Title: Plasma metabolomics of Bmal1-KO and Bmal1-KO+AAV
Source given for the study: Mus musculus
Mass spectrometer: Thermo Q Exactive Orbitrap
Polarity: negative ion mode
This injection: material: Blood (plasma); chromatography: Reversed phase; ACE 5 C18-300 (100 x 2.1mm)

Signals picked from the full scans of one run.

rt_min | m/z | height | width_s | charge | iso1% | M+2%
0.06 | 99.925 | 4.4e5 | 1 | - | - | -
0.06 | 113.926 | 1.3e5 | 1 | - | - | -
0.06 | 340.000 | 3.8e5 | 1 | 1 | 21 | 17
0.06 | 184.916 | 1.3e5 | 1 | - | - | -
0.06 | 203.936 | 4.5e5 | 1 | - | - | -
0.06 | 178.815 | 3.6e5 | 1 | - | - | -
0.06 | 572.131 | 2.4e5 | 1 | - | - | -
0.06 | 176.817 | 2.3e5 | 1 | - | - | -
0.06 | 802.560 | 2.3e5 | 1 | 1 | 51 | -
0.06 | 804.574 | 2.1e5 | 1 | 1 | 47 | -
0.06 | 898.578 | 1.9e5 | 1 | - | - | -
0.06 | 173.118 | 1.7e5 | 1 | - | - | -
0.06 | 854.591 | 1.7e5 | 1 | 1 | 48 | -
0.06 | 600.126 | 1.5e5 | 1 | - | - | -
0.06 | 159.947 | 1.5e5 | 1 | - | - | -
0.06 | 269.131 | 1.2e5 | 1 | - | - | -
0.06 | 828.575 | 1.2e5 | 1 | - | - | -
0.06 | 157.087 | 1.0e5 | 3 | - | - | -
0.07 | 207.918 | 4.3e5 | 1 | - | - | -
0.07 | 163.929 | 3.0e5 | 1 | - | - | -
0.07 | 305.081 | 3.4e5 | 1 | - | - | -
0.07 | 137.024 | 2.3e5 | 1 | - | - | -
0.07 | 98.906 | 1.4e5 | 1 | - | - | -
0.08 | 128.878 | 8.7e5 | 1 | - | - | -
0.08 | 207.931 | 6.9e5 | 1 | 1 | 5 | -
0.08 | 231.931 | 6.9e5 | 2 | 1 | 8 | 2
0.08 | 164.836 | 6.8e5 | 1 | - | - | -
0.08 | 180.973 | 5.6e5 | 3 | - | - | -
0.08 | 138.907 | 5.4e5 | 1 | - | - | -
0.08 | 326.903 | 5.3e5 | 1 | 1 | 5 | 18
0.08 | 248.960 | 3.6e5 | 1 | - | - | -
0.08 | 189.931 | 3.2e5 | 2 | - | - | -
0.08 | 187.942 | 3.0e5 | 2 | - | - | -
0.08 | 394.890 | 3.0e5 | 1 | - | - | -
0.08 | 179.936 | 2.5e5 | 1 | - | - | -
0.08 | 172.958 | 2.2e5 | 1 | - | - | -
0.08 | 174.865 | 2.2e5 | 1 | - | - | -
0.08 | 194.924 | 2.1e5 | 2 | - | - | -
0.08 | 148.918 | 2.0e5 | 2 | - | - | -
0.08 | 248.887 | 1.9e5 | 1 | - | - | -
0.08 | 316.871 | 1.8e5 | 1 | 1 | 12 | 40
0.08 | 472.833 | 1.8e5 | 1 | - | - | -
0.08 | 187.861 | 1.8e5 | 1 | - | - | -
0.08 | 197.902 | 1.8e5 | 1 | - | - | -
0.08 | 197.889 | 1.7e5 | 1 | - | - | -
0.08 | 178.904 | 1.6e5 | 1 | - | - | -
0.08 | 96.960 | 1.4e5 | 4 | - | - | -
0.08 | 113.989 | 1.4e5 | 33 | - | - | -
0.08 | 235.926 | 1.3e5 | 33 | - | - | -
0.08 | 138.860 | 1.3e5 | 1 | - | - | -
0.08 | 168.875 | 1.3e5 | 1 | - | - | -
0.08 | 92.919 | 1.3e5 | 1 | - | - | -
0.08 | 130.875 | 1.3e5 | 1 | - | - | -
0.08 | 384.861 | 1.3e5 | 1 | - | - | -
0.08 | 123.902 | 1.2e5 | 1 | - | - | -
0.08 | 316.947 | 1.2e5 | 1 | - | - | -
0.08 | 299.918 | 1.1e5 | 2 | - | - | -
0.08 | 164.927 | 1.1e5 | 1 | - | - | -
0.08 | 153.900 | 1.0e5 | 1 | - | - | -
0.08 | 144.943 | 6.9e5 | 2 | - | - | -
0.08 | 240.910 | 6.9e5 | 2 | - | - | -
0.08 | 188.933 | 6.7e5 | 2 | - | - | -
0.08 | 262.858 | 4.3e5 | 1 | - | - | -
0.08 | 408.788 | 3.1e5 | 1 | - | - | -
0.08 | 145.942 | 2.7e5 | 2 | - | - | -
0.08 | 306.868 | 2.6e5 | 1 | 1 | 21 | -
0.08 | 326.829 | 2.4e5 | 1 | - | - | -
0.08 | 321.871 | 2.1e5 | 1 | 1 | 13 | 10
0.08 | 298.835 | 2.0e5 | 1 | - | - | -
0.08 | 291.083 | 1.9e5 | 3 | - | - | -
0.08 | 476.776 | 1.9e5 | 1 | - | - | -
0.08 | 334.863 | 1.9e5 | 1 | - | - | -
0.08 | 280.868 | 1.8e5 | 1 | - | - | -
0.08 | 340.835 | 1.7e5 | 2 | 1 | 13 | -
0.08 | 376.851 | 1.7e5 | 1 | - | - | -
0.08 | 320.886 | 1.7e5 | 2 | - | - | -
0.08 | 100.004 | 1.7e5 | 22 | - | - | -
0.08 | 335.861 | 1.7e5 | 1 | - | - | -
0.08 | 147.939 | 1.7e5 | 2 | - | - | -
0.08 | 307.853 | 1.5e5 | 1 | - | - | -
0.08 | 396.788 | 1.3e5 | 1 | - | - | -
0.08 | 554.717 | 1.3e5 | 1 | - | - | -
0.08 | 482.789 | 1.2e5 | 1 | - | - | -
0.08 | 264.873 | 1.1e5 | 1 | - | - | -
0.08 | 88.003 | 1.1e5 | 1 | - | - | -
0.08 | 404.846 | 1.1e5 | 1 | - | - | -
0.08 | 72.992 | 1.1e5 | 12 | - | - | -
0.08 | 386.840 | 1.0e5 | 2 | - | - | -
0.08 | 152.978 | 1.9e5 | 2 | - | - | -
0.08 | 212.916 | 1.3e5 | 2 | - | - | -
0.08 | 188.913 | 1.3e5 | 1 | - | - | -
0.09 | 121.029 | 7.4e5 | 8 | 1 | 8 | -
0.09 | 129.056 | 1.4e5 | 27 | - | - | -
0.09 | 186.934 | 1.6e5 | 2 | - | - | -
0.09 | 173.926 | 1.2e5 | 2 | - | - | -
0.10 | 115.040 | 2.1e5 | 16 | 1 | 6 | -
0.12 | 161.045 | 5.3e5 | 27 | - | - | -
0.14 | 207.051 | 2.7e5 | 24 | - | - | -
0.14 | 101.024 | 2.3e5 | 32 | - | - | -
0.31 | 103.040 | 1.0e5 | 35 | - | - | -
0.36 | 157.011 | 2.0e5 | 29 | - | - | -
0.37 | 200.965 | 1.4e5 | 32 | - | - | -
0.39 | 102.956 | 1.3e5 | 30 | - | - | -
0.43 | 96.969 | 1.2e5 | 34 | - | - | -
0.47 | 75.008 | 1.3e5 | 37 | - | - | -
0.49 | 87.008 | 2.4e5 | 36 | - | - | -
0.51 | 198.936 | 1.5e5 | 33 | - | - | -
0.51 | 248.960 | 1.4e5 | 31 | - | - | -
0.53 | 96.960 | 1.0e5 | 7 | - | - | -
0.60 | 160.842 | 1.7e5 | 1 | - | - | -
0.60 | 162.839 | 1.6e5 | 1 | - | - | -
0.60 | 170.871 | 1.4e5 | 2 | - | - | -
0.60 | 126.881 | 1.1e5 | 2 | - | - | -
0.62 | 148.949 | 3.8e5 | 4 | 1 | 12 | -
0.62 | 164.927 | 3.0e5 | 4 | - | - | -
0.63 | 203.004 | 1.1e5 | 4 | - | - | -
0.63 | 150.947 | 1.8e5 | 4 | 1 | 14 | 11
0.63 | 218.982 | 1.2e5 | 4 | - | - | -
0.63 | 132.981 | 3.0e5 | 4 | - | - | -
0.64 | 516.896 | 3.1e5 | 2 | 1 | 51 | 58
0.64 | 262.930 | 2.7e5 | 3 | 1 | 30 | 72
0.64 | 131.984 | 2.7e5 | 4 | 1 | 12 | -
0.64 | 548.851 | 2.1e5 | 2 | 1 | 27 | -
0.64 | 322.941 | 2.4e5 | 3 | - | - | -
0.64 | 278.907 | 2.1e5 | 3 | 1 | 16 | 56
0.64 | 406.909 | 1.1e5 | 3 | - | - | -
0.64 | 386.938 | 7.4e5 | 3 | - | - | -
0.64 | 434.871 | 4.0e5 | 3 | 1 | 8 | 6
0.64 | 532.873 | 4.0e5 | 2 | 1 | 35 | 33
0.64 | 178.949 | 3.8e5 | 4 | - | - | -
0.64 | 156.963 | 2.9e5 | 4 | - | - | -
0.64 | 200.952 | 2.0e5 | 3 | 1 | 17 | 17
0.64 | 292.928 | 1.7e5 | 3 | 1 | 21 | 15
0.64 | 218.945 | 1.1e5 | 4 | - | - | -
0.64 | 102.988 | 1.0e5 | 4 | - | - | -
0.65 | 388.937 | 3.5e5 | 3 | 1 | 29 | 17
0.65 | 387.940 | 3.5e5 | 3 | - | - | -
0.65 | 306.926 | 1.8e5 | 3 | - | - | -
0.65 | 308.906 | 1.3e5 | 3 | - | - | -
0.65 | 86.993 | 1.2e5 | 3 | - | - | -
0.65 | 70.998 | 1.2e5 | 4 | - | - | -
0.65 | 166.924 | 1.1e5 | 4 | - | - | -
0.65 | 244.963 | 6.2e5 | 3 | 1 | 28 | 35
0.65 | 616.839 | 1.2e5 | 2 | 1 | 26 | -
0.65 | 276.953 | 1.2e5 | 3 | - | - | -
0.65 | 172.940 | 1.2e5 | 4 | - | - | -
0.66 | 470.903 | 5.8e5 | 3 | 1 | 34 | 33
0.66 | 486.881 | 5.3e5 | 2 | 1 | 20 | -
0.66 | 502.859 | 1.4e5 | 3 | 1 | 14 | -
0.66 | 600.861 | 1.4e5 | 3 | 1 | 36 | 38
0.66 | 340.946 | 6.9e5 | 1 | 1 | 34 | 29
0.66 | 372.900 | 6.1e5 | 1 | 1 | 7 | -
0.66 | 178.977 | 4.8e5 | 1 | - | - | -
0.66 | 554.868 | 3.7e5 | 1 | 1 | 26 | -
0.66 | 206.972 | 1.7e5 | 1 | - | - | -
0.66 | 570.845 | 1.3e5 | 1 | - | - | -
0.66 | 540.889 | 1.1e5 | 1 | - | - | -
0.66 | 539.892 | 1.0e5 | 1 | - | - | -
0.66 | 408.933 | 8.7e5 | 1 | 1 | 33 | 33
0.66 | 492.898 | 7.6e5 | 1 | 1 | 24 | 19
0.66 | 440.888 | 5.4e5 | 1 | - | - | -
0.66 | 508.875 | 4.3e5 | 1 | 1 | 10 | -
0.66 | 476.920 | 4.3e5 | 1 | 1 | 41 | 33
0.66 | 622.855 | 2.0e5 | 1 | - | - | -
0.66 | 216.938 | 1.2e5 | 1 | - | - | -
0.67 | 560.885 | 5.2e5 | 1 | 1 | 28 | 21
0.67 | 628.872 | 4.2e5 | 1 | 1 | 31 | 21
0.67 | 576.861 | 3.4e5 | 1 | 1 | 16 | 15
0.67 | 544.908 | 3.3e5 | 1 | 1 | 34 | 32
0.67 | 696.859 | 2.6e5 | 1 | - | - | -
0.67 | 644.849 | 2.6e5 | 1 | 1 | 17 | -
0.67 | 612.895 | 2.3e5 | 1 | 1 | 43 | 33
0.67 | 712.835 | 1.8e5 | 1 | - | - | -
0.67 | 764.845 | 1.8e5 | 1 | 1 | 29 | -
0.67 | 157.011 | 1.5e5 | 3 | - | - | -
0.67 | 680.882 | 1.2e5 | 1 | - | - | -
0.67 | 566.902 | 8.1e5 | 1 | 1 | 24 | 17
0.67 | 634.889 | 5.4e5 | 1 | 1 | 22 | 18
0.67 | 110.970 | 3.7e5 | 2 | - | - | -
0.67 | 702.877 | 2.9e5 | 1 | 1 | 27 | 23
0.67 | 780.822 | 1.3e5 | 1 | - | - | -
0.67 | 326.904 | 1.1e5 | 2 | - | - | -
0.67 | 650.866 | 7.0e5 | 2 | 1 | 17 | 16
0.67 | 718.853 | 5.1e5 | 2 | 1 | 18 | 13
0.67 | 598.853 | 3.9e5 | 2 | - | - | -
0.67 | 786.840 | 3.7e5 | 2 | 1 | 22 | 14
0.67 | 666.841 | 3.6e5 | 2 | 1 | 21 | 20
0.67 | 530.866 | 3.6e5 | 2 | 1 | 11 | -
0.67 | 394.891 | 3.0e5 | 3 | - | - | -
0.67 | 462.879 | 3.0e5 | 2 | 1 | 17 | -
0.67 | 734.827 | 2.7e5 | 2 | - | - | -
0.67 | 802.814 | 2.5e5 | 2 | - | - | -
0.67 | 854.827 | 2.4e5 | 2 | - | - | -
0.67 | 922.814 | 1.7e5 | 1 | - | - | -
0.67 | 770.865 | 1.6e5 | 1 | - | - | -
0.67 | 312.942 | 1.6e5 | 1 | - | - | -
0.68 | 763.842 | 1.2e5 | 2 | - | - | -
0.68 | 938.789 | 1.1e5 | 2 | - | - | -
0.68 | 831.829 | 1.1e5 | 2 | 1 | 83 | -
0.68 | 899.817 | 1.0e5 | 2 | 1 | 59 | -
0.68 | 682.814 | 1.0e5 | 2 | - | - | -
0.68 | 860.848 | 3.0e5 | 2 | - | - | -
0.68 | 870.802 | 1.5e5 | 2 | - | - | -
0.68 | 750.801 | 1.3e5 | 2 | - | - | -
0.68 | 941.798 | 1.0e5 | 1 | 1 | 40 | -
0.68 | 156.975 | 6.4e5 | 3 | - | - | -
0.68 | 246.945 | 3.7e5 | 2 | - | - | -
0.68 | 382.917 | 1.1e5 | 2 | - | - | -
0.68 | 805.823 | 1.1e5 | 2 | - | - | -
0.68 | 839.815 | 1.1e5 | 2 | - | - | -
0.68 | 865.822 | 1.1e5 | 2 | - | - | -
0.69 | 809.836 | 2.2e5 | 2 | - | - | -
0.69 | 522.913 | 2.0e5 | 2 | - | - | -
0.69 | 928.838 | 1.6e5 | 2 | - | - | -
0.69 | 698.863 | 1.2e5 | 3 | - | - | -
0.69 | 816.821 | 3.2e5 | 1 | 1 | 45 | -
0.69 | 800.849 | 2.0e5 | 2 | 1 | 28 | -
0.69 | 873.809 | 1.2e5 | 2 | 1 | 48 | -
0.69 | 614.826 | 1.2e5 | 2 | - | - | -
0.69 | 797.837 | 1.1e5 | 2 | - | - | -
0.69 | 944.808 | 4.2e5 | 2 | - | - | -
0.69 | 262.918 | 1.3e5 | 2 | - | - | -
0.69 | 910.808 | 1.2e5 | 2 | 2 | 67 | -
0.69 | 978.796 | 1.1e5 | 1 | 1 | 22 | -
0.69 | 867.789 | 1.1e5 | 1 | - | - | -
0.70 | 876.820 | 7.4e5 | 2 | 1 | 19 | 13
0.70 | 792.859 | 5.9e5 | 2 | 1 | 15 | -
0.70 | 314.932 | 4.4e5 | 2 | - | - | -
0.70 | 960.781 | 4.3e5 | 2 | 1 | 32 | -
0.70 | 782.827 | 3.8e5 | 2 | 1 | 34 | -
0.70 | 908.767 | 3.4e5 | 2 | 1 | 25 | -
0.70 | 850.814 | 2.9e5 | 2 | 1 | 37 | -
0.70 | 774.847 | 2.7e5 | 2 | 1 | 40 | -
0.70 | 748.833 | 2.3e5 | 2 | 1 | 39 | -
0.70 | 918.800 | 2.0e5 | 2 | 1 | 48 | -
0.70 | 858.804 | 2.0e5 | 1 | 2 | 53 | -
0.70 | 766.851 | 1.8e5 | 2 | 2 | 51 | -
0.70 | 810.835 | 1.7e5 | 2 | - | - | -
0.70 | 350.894 | 1.6e5 | 2 | - | - | -
0.70 | 834.840 | 1.6e5 | 2 | - | - | -
0.70 | 952.795 | 1.5e5 | 1 | 1 | 46 | -
0.70 | 832.791 | 1.2e5 | 1 | - | - | -
0.70 | 817.321 | 1.2e5 | 2 | 2 | 125 | -
0.70 | 892.794 | 6.9e5 | 2 | 1 | 26 | 17
0.70 | 772.793 | 5.3e5 | 2 | 1 | 22 | -
0.70 | 704.806 | 5.1e5 | 2 | 1 | 14 | -
0.70 | 636.820 | 4.9e5 | 2 | 1 | 13 | 38
0.70 | 568.831 | 4.8e5 | 1 | - | - | -
0.70 | 280.908 | 4.4e5 | 2 | 1 | 6 | 19
0.70 | 840.779 | 4.4e5 | 2 | - | - | -
0.70 | 976.755 | 2.4e5 | 1 | 1 | 46 | -
0.70 | 884.808 | 2.2e5 | 2 | 1 | 41 | -
0.70 | 390.892 | 2.2e5 | 1 | - | - | -
0.70 | 842.832 | 2.1e5 | 2 | 1 | 46 | -
0.70 | 790.817 | 1.9e5 | 1 | 1 | 37 | -
0.70 | 926.793 | 1.8e5 | 1 | - | - | -
0.70 | 934.777 | 1.8e5 | 1 | 1 | 42 | -
0.70 | 732.861 | 1.6e5 | 2 | 1 | 34 | -
0.70 | 330.906 | 1.3e5 | 2 | - | - | -
0.70 | 868.834 | 1.2e5 | 2 | 2 | 57 | -
0.70 | 775.340 | 1.1e5 | 1 | 2 | 102 | -
0.70 | 406.865 | 1.0e5 | 1 | - | - | -
0.70 | 186.929 | 5.7e5 | 1 | - | - | -
0.70 | 254.916 | 5.5e5 | 1 | - | - | -
0.70 | 164.947 | 4.8e5 | 1 | - | - | -
0.70 | 270.890 | 1.7e5 | 1 | - | - | -
0.70 | 856.753 | 1.4e5 | 1 | - | - | -
0.71 | 662.829 | 7.3e5 | 1 | - | - | -
0.71 | 730.817 | 6.3e5 | 1 | - | - | -
0.71 | 678.804 | 5.7e5 | 1 | - | - | -
0.71 | 646.855 | 5.2e5 | 1 | - | - | -
0.71 | 746.792 | 4.7e5 | 1 | - | - | -
0.71 | 798.803 | 4.6e5 | 1 | - | - | -
0.71 | 714.840 | 3.1e5 | 1 | - | - | -
0.71 | 866.790 | 2.6e5 | 1 | - | - | -
0.71 | 762.767 | 2.2e5 | 1 | - | - | -
0.71 | 788.770 | 2.2e5 | 1 | - | - | -
0.71 | 950.757 | 1.5e5 | 1 | - | - | -
0.71 | 924.740 | 1.2e5 | 1 | - | - | -
0.71 | 578.868 | 8.2e5 | 1 | - | - | -
0.71 | 444.891 | 6.7e5 | 1 | - | - | -
0.71 | 460.865 | 6.6e5 | 1 | - | - | -
0.71 | 392.877 | 6.1e5 | 1 | - | - | -
0.71 | 610.817 | 5.8e5 | 1 | - | - | -
0.71 | 528.852 | 5.5e5 | 1 | - | - | -
0.71 | 542.828 | 5.2e5 | 1 | - | - | -
0.71 | 96.969 | 4.7e5 | 1 | - | - | -
0.71 | 586.810 | 4.5e5 | 1 | - | - | -
0.71 | 652.799 | 4.3e5 | 1 | - | - | -
0.71 | 720.786 | 4.0e5 | 1 | - | - | -
0.71 | 512.878 | 4.0e5 | 1 | - | - | -
0.71 | 164.957 | 3.8e5 | 1 | - | - | -
0.71 | 570.835 | 3.5e5 | 1 | - | - | -
0.71 | 406.852 | 3.4e5 | 1 | - | - | -
0.71 | 694.781 | 2.6e5 | 1 | - | - | -
0.71 | 516.825 | 7.5e5 | 1 | - | - | -
0.71 | 256.902 | 6.8e5 | 1 | - | - | -
0.71 | 382.848 | 6.6e5 | 1 | - | - | -
0.71 | 508.794 | 6.1e5 | 1 | - | - | -
0.71 | 450.836 | 6.0e5 | 1 | - | - | -
0.71 | 434.862 | 5.7e5 | 1 | - | - | -
0.71 | 518.823 | 5.0e5 | 1 | - | - | -
0.71 | 490.823 | 5.0e5 | 1 | - | - | -
0.71 | 492.820 | 4.8e5 | 1 | - | - | -
0.71 | 576.781 | 4.3e5 | 1 | - | - | -
0.71 | 574.784 | 4.0e5 | 1 | - | - | -
0.71 | 338.866 | 3.6e5 | 1 | - | - | -
0.71 | 558.810 | 3.5e5 | 1 | - | - | -
0.71 | 186.918 | 3.2e5 | 1 | - | - | -
0.71 | 464.811 | 3.2e5 | 1 | - | - | -
0.71 | 560.806 | 3.2e5 | 1 | - | - | -
0.71 | 466.810 | 3.0e5 | 1 | - | - | -
0.71 | 618.764 | 2.5e5 | 1 | - | - | -
0.71 | 710.757 | 2.0e5 | 1 | - | - | -
0.71 | 284.924 | 2.0e5 | 1 | - | - | -
0.71 | 188.915 | 1.8e5 | 1 | - | - | -
0.71 | 221.999 | 1.6e5 | 1 | - | - | -
0.71 | 146.946 | 1.4e5 | 1 | - | - | -
0.72 | 438.809 | 6.4e5 | 1 | - | - | -
0.72 | 440.807 | 6.1e5 | 1 | - | - | -
0.72 | 422.836 | 5.9e5 | 1 | - | - | -
0.72 | 232.896 | 5.9e5 | 1 | - | - | -
0.72 | 300.884 | 5.2e5 | 1 | - | - | -
0.72 | 424.833 | 5.2e5 | 1 | - | - | -
0.72 | 506.797 | 5.0e5 | 1 | - | - | -
0.72 | 566.752 | 4.2e5 | 1 | - | - | -
0.72 | 482.791 | 3.9e5 | 1 | - | - | -
0.72 | 496.768 | 3.8e5 | 1 | - | - | -
0.72 | 412.807 | 3.7e5 | 1 | - | - | -
0.72 | 480.794 | 3.4e5 | 1 | - | - | -
0.72 | 500.762 | 3.1e5 | 1 | - | - | -
0.72 | 550.777 | 2.9e5 | 1 | - | - | -
0.72 | 524.768 | 2.9e5 | 1 | - | - | -
0.72 | 624.711 | 2.9e5 | 1 | - | - | -
0.72 | 640.686 | 2.7e5 | 1 | - | - | -
0.72 | 330.835 | 2.7e5 | 1 | - | - | -
0.72 | 564.755 | 2.6e5 | 1 | - | - | -
0.72 | 582.726 | 2.5e5 | 1 | - | - | -
0.72 | 456.781 | 2.5e5 | 1 | - | - | -
0.72 | 540.748 | 2.5e5 | 1 | - | - | -
0.72 | 396.824 | 2.4e5 | 1 | - | - | -
0.72 | 454.783 | 2.3e5 | 1 | - | - | -
0.72 | 522.770 | 2.3e5 | 1 | - | - | -
0.72 | 598.705 | 2.1e5 | 1 | - | - | -
0.72 | 568.749 | 2.0e5 | 1 | - | - | -
0.72 | 538.751 | 1.9e5 | 1 | - | - | -
0.72 | 512.742 | 1.8e5 | 1 | - | - | -
0.72 | 398.822 | 1.7e5 | 1 | - | - | -
0.72 | 426.828 | 1.5e5 | 1 | - | - | -
0.72 | 232.914 | 1.0e5 | 1 | - | - | -
0.72 | 372.819 | 7.9e5 | 1 | - | - | -
0.72 | 370.822 | 7.8e5 | 1 | - | - | -
0.72 | 430.778 | 6.7e5 | 1 | - | - | -
0.72 | 428.781 | 4.9e5 | 1 | - | - | -
0.72 | 498.765 | 4.9e5 | 1 | - | - | -
0.72 | 414.804 | 4.7e5 | 1 | - | - | -
0.72 | 472.762 | 4.1e5 | 1 | - | - | -
0.72 | 556.723 | 3.9e5 | 1 | - | - | -
0.72 | 546.694 | 3.9e5 | 1 | - | - | -
0.72 | 490.734 | 3.7e5 | 1 | - | - | -
0.72 | 328.837 | 3.5e5 | 1 | - | - | -
0.72 | 358.842 | 3.3e5 | 1 | - | - | -
0.72 | 572.697 | 3.2e5 | 1 | - | - | -
0.72 | 470.765 | 3.2e5 | 1 | - | - | -
0.72 | 432.775 | 3.2e5 | 1 | - | - | -
0.72 | 616.679 | 3.0e5 | 1 | - | - | -
0.72 | 514.739 | 3.0e5 | 1 | - | - | -
0.72 | 614.681 | 3.0e5 | 1 | - | - | -
0.72 | 632.654 | 2.9e5 | 1 | - | - | -
0.72 | 630.655 | 2.8e5 | 1 | - | - | -
0.72 | 530.719 | 2.7e5 | 1 | - | - | -
0.72 | 416.801 | 2.5e5 | 1 | - | - | -
0.72 | 164.927 | 2.4e5 | 2 | - | - | -
0.72 | 558.721 | 2.3e5 | 1 | - | - | -
0.72 | 554.727 | 2.3e5 | 1 | - | - | -
0.72 | 386.795 | 2.3e5 | 2 | - | - | -
0.72 | 574.695 | 2.2e5 | 1 | - | - | -
0.72 | 474.759 | 2.2e5 | 1 | - | - | -
0.72 | 516.737 | 2.0e5 | 1 | - | - | -
0.72 | 590.673 | 1.9e5 | 1 | - | - | -
0.72 | 648.629 | 1.8e5 | 1 | - | - | -
0.72 | 608.648 | 1.6e5 | 1 | - | - | -
0.72 | 570.699 | 1.6e5 | 1 | - | - | -
0.72 | 612.683 | 1.5e5 | 1 | - | - | -
0.72 | 618.629 | 1.4e5 | 1 | - | - | -
0.72 | 492.731 | 1.4e5 | 1 | - | - | -
0.72 | 308.826 | 1.2e5 | 1 | - | - | -
0.72 | 360.793 | 8.2e5 | 3 | - | - | -
0.72 | 488.736 | 6.2e5 | 1 | - | - | -
0.72 | 364.787 | 5.7e5 | 3 | - | - | -
0.72 | 348.813 | 5.3e5 | 2 | - | - | -
0.72 | 404.775 | 4.7e5 | 1 | - | - | -
0.72 | 462.733 | 4.3e5 | 2 | - | - | -
0.72 | 538.663 | 4.2e5 | 2 | - | - | -
0.72 | 504.710 | 4.1e5 | 1 | - | - | -
0.72 | 216.937 | 3.9e5 | 2 | - | - | -
0.72 | 548.692 | 3.8e5 | 1 | - | - | -
0.72 | 604.652 | 3.7e5 | 1 | - | - | -
0.72 | 606.650 | 3.7e5 | 1 | - | - | -
0.72 | 486.739 | 3.7e5 | 1 | - | - | -
